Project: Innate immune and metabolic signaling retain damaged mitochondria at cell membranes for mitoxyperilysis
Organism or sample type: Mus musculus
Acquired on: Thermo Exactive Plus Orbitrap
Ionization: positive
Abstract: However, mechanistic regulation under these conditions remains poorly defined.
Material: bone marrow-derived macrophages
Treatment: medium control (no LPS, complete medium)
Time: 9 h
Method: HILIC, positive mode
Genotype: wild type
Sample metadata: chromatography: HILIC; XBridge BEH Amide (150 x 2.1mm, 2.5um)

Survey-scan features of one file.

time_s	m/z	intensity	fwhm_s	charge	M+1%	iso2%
913	574.651	3.3e6	11	-	-	-
913	690.567	3.0e6	11	-	-	-
913	686.573	2.3e6	9	-	-	-
913	746.529	2.1e6	18	-	-	-
913	748.525	2.1e6	9	-	-	-
913	710.618	2.0e6	9	-	-	-
913	806.484	1.9e6	18	-	-	-
913	634.606	1.9e6	11	-	-	-
913	770.573	1.9e6	9	-	-	-
913	568.660	1.6e6	11	-	-	-
913	692.564	1.5e6	11	-	-	-
913	808.481	1.5e6	16	-	-	-
913	744.532	1.5e6	18	-	-	-
913	289.930	1.4e6	9	-	-	-
913	768.576	1.4e6	9	-	-	-
913	576.648	1.3e6	11	-	-	-
913	518.690	1.3e6	11	-	-	-
913	802.490	1.2e6	9	-	-	-
913	626.618	1.2e6	11	-	-	-
913	142.900	1.1e6	23	-	-	-
913	291.927	1.0e6	9	-	-	-
913	774.566	8.9e5	9	-	-	-
913	460.731	8.9e5	11	-	-	-
913	347.889	8.4e5	9	-	-	-
913	684.576	7.1e5	9	-	-	-
913	810.478	6.7e5	18	-	-	-
913	402.773	6.6e5	9	-	-	-
913	694.561	6.3e5	7	-	-	-
913	324.807	6.3e5	7	-	-	-
913	349.886	6.3e5	9	-	-	-
913	752.519	6.2e5	9	-	-	-
913	636.603	5.4e5	9	-	-	-
913	864.442	5.3e5	18	-	-	-
913	233.969	5.3e5	9	-	-	-
913	742.535	4.7e5	7	-	-	-
913	866.439	4.3e5	9	-	-	-
913	266.849	4.1e5	7	-	-	-
913	380.769	4.1e5	7	-	-	-
913	862.445	4.0e5	18	-	-	-
913	440.724	3.9e5	7	-	-	-
913	776.564	3.9e5	7	-	-	-
913	384.763	3.8e5	7	-	-	-
913	442.722	2.9e5	9	-	-	-
913	498.684	2.7e5	7	-	-	-
913	438.728	2.5e5	11	-	-	-
913	616.596	2.4e5	7	-	-	-
913	754.514	2.4e5	16	-	-	-
913	263.936	2.4e5	11	-	-	-
915	534.747	3.4e6	7	-	-	-
915	652.660	3.0e6	7	-	-	-
915	712.615	2.8e6	7	-	-	-
915	656.654	2.6e6	7	-	-	-
915	540.738	2.5e6	7	-	-	-
915	598.696	2.4e6	7	-	-	-
915	231.972	2.3e6	9	-	-	-
915	592.705	2.2e6	7	-	-	-
915	714.612	1.9e6	7	-	-	-
915	772.570	1.8e6	7	-	-	-
915	342.817	1.6e6	9	-	-	-
915	206.894	1.4e6	9	-	-	-
915	256.016	1.4e6	11	-	-	-
915	193.131	1.3e6	58	1	17	-
915	650.663	1.3e6	7	-	-	-
915	852.575	1.0e6	7	-	-	-
915	716.609	9.9e5	9	-	-	-
915	658.651	8.2e5	7	-	-	-
915	600.693	6.7e5	7	-	-	-
915	208.891	6.6e5	9	-	-	-
915	284.859	6.3e5	7	-	-	-
915	197.001	5.6e5	16	-	-	-
915	464.769	5.5e5	7	-	-	-
915	542.735	5.2e5	7	-	-	-
915	264.852	4.8e5	9	-	-	-
915	404.813	4.1e5	7	-	-	-
915	309.203	2.8e5	47	-	-	-
917	164.948	3.7e6	11	-	-	-
917	608.877	3.3e6	9	-	-	-
917	232.935	2.1e6	11	-	-	-
917	306.906	2.0e6	7	-	-	-
917	338.019	1.6e6	9	-	-	-
917	104.107	1.2e6	9	-	-	-
917	195.996	8.3e5	11	-	-	-
917	287.980	5.3e5	13	-	-	-
917	451.986	4.6e5	7	-	-	-
917	502.026	4.5e5	11	-	-	-
917	156.042	3.8e5	11	-	-	-
917	584.028	3.2e5	9	-	-	-
917	319.260	2.7e5	38	-	-	-
917	289.976	2.7e5	13	-	-	-
919	796.925	3.7e6	7	-	-	-
919	714.922	3.7e6	7	-	-	-
919	358.027	2.8e6	13	-	-	-
919	172.980	1.5e6	22	1	16	-
919	90.977	1.4e6	27	-	-	-
919	135.003	1.3e6	18	-	-	-
919	360.956	1.2e6	13	-	-	-
919	278.953	1.1e6	18	-	-	-
919	558.949	1.1e6	9	-	-	-
919	476.947	1.0e6	7	-	-	-
919	524.963	7.5e5	16	-	-	-
919	244.079	6.6e5	11	-	-	-
919	442.959	5.9e5	20	-	-	-
919	181.083	5.0e5	36	-	-	-
919	420.022	3.6e5	9	-	-	-
919	177.991	3.3e5	11	-	-	-
919	396.941	2.9e5	7	-	-	-
919	107.967	2.4e5	16	-	-	-
921	418.988	3.5e6	20	1	13	-
921	336.985	1.8e6	20	-	-	-
921	778.969	1.6e6	7	-	-	-
921	299.008	1.4e6	18	-	-	-
921	604.037	8.8e5	13	-	-	-
921	440.031	8.1e5	13	-	-	-
921	276.025	7.0e5	11	-	-	-
921	584.983	7.0e5	45	2	41	-
921	176.066	5.5e5	29	-	-	-
921	606.966	5.0e5	13	-	-	-
921	144.982	4.9e5	13	-	-	-
921	455.312	4.9e5	108	-	-	-
921	688.965	3.6e5	11	-	-	-
921	499.983	3.6e5	11	-	-	-
921	88.076	2.6e5	11	-	-	-
921	284.993	2.5e5	13	-	-	-
924	830.995	3.5e6	16	2	53	-
924	748.991	3.4e6	13	1	38	-
924	789.993	3.3e6	13	2	50	-
924	74.096	3.0e6	80	-	-	-
924	582.994	2.8e6	20	-	-	-
924	871.996	2.7e6	13	1	49	-
924	707.991	2.6e6	13	2	43	-
924	666.990	2.0e6	11	1	36	-
924	664.997	1.9e6	20	-	-	-
924	746.999	1.6e6	18	1	20	-
924	625.988	1.4e6	11	2	51	-
924	749.493	1.4e6	11	2	96	-
924	872.497	1.1e6	16	2	122	-
924	522.034	9.3e5	11	-	-	-
924	284.971	6.2e5	13	-	-	-
924	104.964	5.1e5	18	-	-	-
924	836.008	5.0e5	47	-	-	-
924	686.038	4.9e5	11	-	-	-
924	545.018	4.8e5	13	-	-	-
924	340.071	4.7e5	13	-	-	-
924	513.127	4.7e5	33	-	-	-
924	463.014	4.5e5	13	-	-	-
924	389.040	3.8e5	9	-	-	-
924	91.622	3.7e5	18	-	-	-
924	128.953	3.6e5	29	-	-	-
924	627.019	3.2e5	9	-	-	-
924	417.979	3.0e5	9	-	-	-
924	157.133	2.8e5	9	-	-	-
924	341.996	2.5e5	9	-	-	-
926	843.518	3.2e6	13	1	12	-
926	884.520	3.0e6	18	2	62	-
926	763.019	2.9e6	18	1	16	-
926	365.192	1.9e6	168	-	-	-
926	146.019	1.6e6	58	-	-	-
926	829.002	1.4e6	20	-	-	-
926	795.008	4.7e5	47	2	68	-
926	283.014	3.9e5	49	-	-	-
926	448.978	3.4e5	11	-	-	-
926	280.998	2.7e5	11	-	-	-
926	721.517	2.5e5	9	-	-	-
926	202.969	2.4e5	11	-	-	-
926	90.639	2.4e5	13	-	-	-
926	185.141	2.4e5	22	-	-	-
928	802.517	3.3e6	13	1	12	-
928	204.123	3.0e6	9	-	-	-
928	167.031	2.8e6	9	-	-	-
928	761.515	2.3e6	16	-	-	-
928	390.110	1.6e6	9	-	-	-
928	472.113	1.5e6	9	1	23	-
928	554.116	8.1e5	9	-	-	-
928	754.005	5.2e5	11	-	-	-
928	877.011	4.5e5	13	-	-	-
928	636.974	3.9e5	13	-	-	-
928	193.083	3.0e5	27	-	-	-
928	768.040	3.0e5	13	-	-	-
928	84.123	2.6e5	24	-	-	-
930	638.010	1.6e6	16	-	-	-
930	213.109	6.4e5	83	-	-	-
930	91.622	6.0e5	29	-	-	-
930	583.998	4.0e5	31	-	-	-
930	184.102	3.8e5	47	-	-	-
930	666.000	3.8e5	18	-	-	-
930	292.959	3.5e5	24	-	-	-
930	152.948	2.9e5	9	-	-	-
933	830.545	1.7e6	9	-	-	-
933	789.543	1.6e6	9	-	-	-
933	748.541	1.4e6	9	-	-	-
933	871.546	1.3e6	9	-	-	-
933	707.540	9.7e5	9	-	-	-
933	791.529	6.9e5	7	2	58	-
933	872.047	6.4e5	13	-	-	-
933	630.022	6.2e5	9	-	-	-
933	831.047	6.0e5	16	-	-	-
933	477.072	5.6e5	9	-	-	-
933	790.044	5.4e5	11	-	-	-
933	548.021	5.3e5	11	-	-	-
933	256.009	5.2e5	11	-	-	-
933	749.042	5.0e5	16	-	-	-
933	873.532	4.7e5	20	-	-	-
933	666.539	4.2e5	9	-	-	-
933	384.014	3.8e5	16	-	-	-
933	750.528	3.8e5	25	-	-	-
933	271.972	3.8e5	18	-	-	-
933	882.066	3.6e5	18	-	-	-
933	237.146	3.4e5	20	-	-	-
935	494.036	2.1e6	16	1	17	-
935	636.059	2.1e6	16	-	-	-
935	472.053	2.0e6	13	-	-	-
935	629.121	1.8e6	9	-	-	-
935	248.026	1.4e6	16	-	-	-
935	547.120	1.4e6	9	-	-	-
935	740.042	1.4e6	11	-	-	-
935	301.110	1.0e6	9	-	-	-
935	554.056	1.0e6	18	-	-	-
935	658.041	9.9e5	20	-	-	-
935	465.116	9.5e5	9	-	-	-
935	711.124	9.0e5	13	-	-	-
935	167.154	7.6e5	65	-	-	-
935	718.061	7.6e5	18	-	-	-
935	72.081	7.0e5	16	-	-	-
935	412.032	6.9e5	20	-	-	-
935	793.127	6.4e5	11	-	-	-
935	234.027	6.1e5	16	-	-	-
935	800.064	6.1e5	13	-	-	-
935	302.011	6.0e5	11	-	-	-
935	466.017	5.2e5	11	-	-	-
935	576.038	4.9e5	16	-	-	-
935	668.527	4.4e5	13	2	59	-
935	313.066	4.0e5	9	-	-	-
935	312.040	3.5e5	13	-	-	-
935	377.061	3.3e5	9	-	-	-
935	338.011	3.1e5	16	-	-	-
937	473.052	3.6e6	11	-	-	-
937	308.047	2.7e6	16	-	-	-
937	719.060	2.1e6	11	-	-	-
937	801.063	1.9e6	11	-	-	-
937	883.065	1.4e6	7	-	-	-
937	118.086	7.3e5	13	-	-	-
937	822.043	7.3e5	20	-	-	-
937	781.488	6.1e5	9	-	-	-
937	629.506	6.0e5	13	-	-	-
937	182.081	3.6e5	9	-	-	-
937	301.140	2.5e5	61	-	-	-
937	833.034	2.5e5	18	-	-	-
937	207.099	2.4e5	34	-	-	-
939	309.046	3.6e6	9	-	-	-
939	891.001	3.6e6	9	-	-	-
939	791.988	2.5e6	11	-	-	-
939	150.000	2.3e6	9	-	-	-
939	752.509	2.2e6	13	-	-	-
939	702.050	2.2e6	9	-	-	-
939	126.022	2.1e6	9	-	-	-
939	785.006	1.8e6	9	-	-	-
939	873.991	1.7e6	13	-	-	-
939	555.956	1.7e6	9	-	-	-
939	867.008	1.6e6	9	-	-	-
939	309.947	1.5e6	9	-	-	-
939	473.953	1.3e6	9	-	-	-
939	391.950	1.3e6	9	-	-	-
939	373.041	1.1e6	9	-	-	-
939	637.958	1.0e6	9	-	-	-
939	455.044	1.0e6	9	-	-	-
939	319.975	9.7e5	9	-	-	-
939	211.012	9.6e5	9	-	-	-
939	420.014	9.4e5	13	-	-	-
939	719.961	9.3e5	9	-	-	-
939	801.963	9.0e5	9	-	-	-
939	753.011	7.6e5	13	-	-	-
939	785.506	7.0e5	9	-	-	-
939	703.505	6.2e5	9	-	-	-
939	483.981	6.0e5	9	-	-	-
939	170.983	5.9e5	9	-	-	-
939	781.038	5.7e5	11	2	68	-
939	883.966	5.4e5	9	-	-	-
939	401.978	5.2e5	9	-	-	-
939	647.987	5.0e5	9	-	-	-
939	699.036	4.6e5	13	-	-	-
939	729.989	4.4e5	9	-	-	-
939	311.944	4.3e5	9	-	-	-
939	813.535	4.2e5	9	-	-	-
939	185.087	3.3e5	16	-	-	-
939	805.035	3.1e5	9	-	-	-
939	239.161	3.1e5	13	-	-	-
939	143.118	2.8e5	31	-	-	-
939	293.244	2.5e5	56	-	-	-
942	834.513	2.5e6	13	2	51	-
942	793.511	2.0e6	13	-	-	-
942	875.513	1.8e6	13	2	64	-
942	711.508	1.6e6	11	-	-	-
942	670.508	1.2e6	11	2	40	-
942	565.984	8.3e5	9	-	-	-
942	794.012	7.8e5	11	-	-	-
942	712.010	4.9e5	11	-	-	-
942	82.026	3.5e5	31	-	-	-
942	227.125	3.2e5	13	-	-	-
942	223.094	2.8e5	49	-	-	-
942	183.149	2.4e5	27	-	-	-
944	322.102	7.9e5	11	-	-	-
944	309.052	7.7e5	11	-	-	-
944	404.105	4.7e5	9	-	-	-
944	365.165	4.6e5	18	-	-	-
944	709.527	3.2e5	25	-	-	-
946	472.113	2.4e6	9	-	-	-
946	390.110	2.4e6	9	-	-	-
946	104.107	1.9e6	31	-	-	-
946	554.116	1.5e6	9	-	-	-
946	871.995	9.5e5	20	-	-	-
946	636.119	7.5e5	9	-	-	-
946	185.181	6.0e5	65	-	-	-
946	831.496	4.5e5	23	-	-	-
946	830.005	2.8e5	20	-	-	-
946	529.023	2.7e5	34	-	-	-
948	183.099	3.5e6	175	-	-	-
948	406.043	3.1e6	9	1	11	-
948	652.051	3.1e6	9	1	23	-
948	734.054	2.1e6	9	1	20	-
948	816.056	1.6e6	9	-	-	-
948	242.037	1.6e6	14	-	-	-
948	748.990	9.2e5	23	-	-	-
948	898.059	8.7e5	9	-	-	-
948	829.537	6.8e5	9	-	-	-
948	706.532	4.2e5	9	-	-	-
948	543.982	4.0e5	20	-	-	-
948	110.020	2.9e5	29	-	-	-
948	666.000	2.9e5	23	-	-	-
950	441.296	1.6e6	166	-	-	-
950	244.079	9.8e5	20	-	-	-
950	788.535	6.4e5	9	-	-	-
950	708.490	3.3e5	16	2	131	-
953	843.518	3.8e6	27	1	16	-
953	829.002	1.1e6	29	-	-	-
953	789.993	8.4e5	20	2	53	-
953	211.105	5.5e5	14	-	-	-
953	795.509	4.3e5	14	-	-	-
953	129.052	3.3e5	36	-	-	-
953	672.004	2.6e5	11	-	-	-
953	877.511	2.5e5	11	-	-	-
955	243.095	3.7e6	11	-	-	-
955	884.520	3.3e6	29	1	16	-
955	720.514	2.2e6	27	-	-	-
955	233.087	1.1e6	11	-	-	-
955	315.089	6.9e5	16	-	-	-
955	397.092	5.7e5	14	-	-	-
955	561.098	5.4e5	9	-	-	-
955	643.101	4.5e5	11	-	-	-
955	272.005	4.4e5	51	-	-	-
955	677.974	4.3e5	23	-	-	-
955	426.217	4.2e5	76	-	-	-
955	479.096	3.5e5	9	-	-	-
955	251.136	3.3e5	16	-	-	-
955	718.977	3.1e5	23	-	-	-
955	269.045	2.9e5	43	-	-	-
957	761.515	2.5e6	29	1	17	-
957	80.948	2.2e6	18	-	-	-
957	268.881	7.3e5	47	-	-	-
957	185.048	5.6e5	79	-	-	-
957	91.622	5.1e5	20	-	-	-
957	436.011	4.7e5	31	-	-	-
957	104.964	4.6e5	38	-	-	-
960	638.010	2.0e6	27	2	40	-
960	89.060	6.6e5	36	-	-	-
960	600.018	5.4e5	29	-	-	-
960	846.024	4.2e5	47	-	-	-
960	307.224	4.1e5	99	-	-	-
960	347.107	4.0e5	9	-	-	-
960	713.004	3.5e5	11	-	-	-
960	554.971	3.3e5	20	-	-	-
960	800.980	3.3e5	20	-	-	-
960	597.511	3.3e5	14	-	-	-
960	390.993	2.9e5	16	-	-	-
960	185.087	2.7e5	14	-	-	-
960	499.983	2.6e5	18	-	-	-
960	221.114	2.5e5	11	-	-	-
962	135.003	3.8e6	11	-	-	-
962	553.047	3.4e6	11	1	15	-
962	881.056	2.3e6	9	1	34	-
962	493.025	2.2e6	11	-	-	-
962	717.050	2.1e6	9	-	-	-
962	799.053	1.9e6	9	1	15	-
962	353.005	1.8e6	51	-	-	-
962	277.089	1.8e6	9	-	-	-
962	116.992	1.7e6	9	-	-	-
962	575.028	1.6e6	9	-	-	-
962	329.019	1.5e6	9	-	-	-
962	813.006	1.5e6	9	-	-	-
962	577.045	1.4e6	9	-	-	-
962	772.004	1.3e6	11	1	25	-
962	731.004	1.3e6	9	-	-	-
962	821.035	1.3e6	9	-	-	-
962	854.007	1.3e6	9	-	-	-
962	106.996	1.1e6	58	-	-	-
962	690.002	1.1e6	9	-	-	-
962	285.055	1.1e6	20	-	-	-
962	411.021	1.0e6	9	-	-	-
962	659.047	1.0e6	9	-	-	-
962	471.043	9.5e5	11	-	-	-
962	895.009	9.2e5	11	-	-	-
